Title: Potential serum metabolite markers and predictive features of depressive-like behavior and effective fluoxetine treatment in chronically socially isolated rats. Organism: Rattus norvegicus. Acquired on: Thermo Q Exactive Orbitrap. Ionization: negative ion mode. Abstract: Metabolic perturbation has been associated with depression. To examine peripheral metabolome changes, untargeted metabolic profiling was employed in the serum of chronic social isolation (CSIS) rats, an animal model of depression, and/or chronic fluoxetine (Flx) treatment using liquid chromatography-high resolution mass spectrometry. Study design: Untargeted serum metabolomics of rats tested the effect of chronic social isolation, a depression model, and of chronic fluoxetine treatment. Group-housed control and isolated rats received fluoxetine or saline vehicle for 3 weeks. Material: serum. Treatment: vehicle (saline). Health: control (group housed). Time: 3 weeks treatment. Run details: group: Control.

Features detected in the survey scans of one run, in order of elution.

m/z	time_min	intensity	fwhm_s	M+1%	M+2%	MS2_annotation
91.0043	16.09	2.2e6	20	-	-
154.0633	16.15	4.9e7	13	7	-
89.0250	16.15	3.9e7	43	3	-
163.0744	16.15	9.1e6	13	-	-
309.1316	16.15	1.1e6	13	11	-	C12H17N6O4-
155.0604	16.15	5.5e5	13	7	-
87.0095	16.20	1.2e6	33	-	-
89.0250	16.31	3.6e7	13	4	-
87.0093	16.37	1.4e6	70	-	-
92.0351	16.37	8.5e5	17	-	-
89.0250	16.42	3.8e7	23	3	-
173.1052	16.53	4.6e7	13	7	-
131.0838	16.53	1.5e7	13	6	-
91.0043	16.53	2.6e6	26	-	-
183.1132	16.53	2.4e6	13	-	-
156.0789	16.53	1.1e6	13	-	-
347.2158	16.53	8.8e5	13	-	-
219.1102	16.53	8.7e5	13	6	-
174.1026	16.53	6.3e5	13	-	-
241.0920	16.53	5.8e5	17	7	-
138.0945	16.53	5.4e5	13	-	-
393.2214	16.53	5.4e5	13	-	-
168.0787	16.64	3.5e6	13	8	-
103.0411	16.86	5.7e5	251	-	-
89.0250	16.92	3.6e7	33	0	-
145.0994	16.92	5.4e6	13	6	-
87.0094	16.92	1.3e6	17	-	-
89.0250	16.98	3.7e7	33	0	-
87.0094	17.25	1.2e6	23	-	-
90.0284	17.31	1.3e6	149	-	-
92.0351	17.31	8.9e5	53	-	-
131.0838	17.31	5.2e5	13	5	-
89.0250	17.52	3.7e7	23	-	-
91.0043	17.52	2.5e6	79	-	-
87.0094	17.52	1.2e6	10	-	-
61.9882	17.52	5.4e5	56	-	-
89.0250	17.69	3.4e7	23	-	-
92.0351	17.74	8.3e5	30	-	-
87.0094	17.80	1.2e6	43	-	-
89.0250	17.96	3.4e7	23	-	-
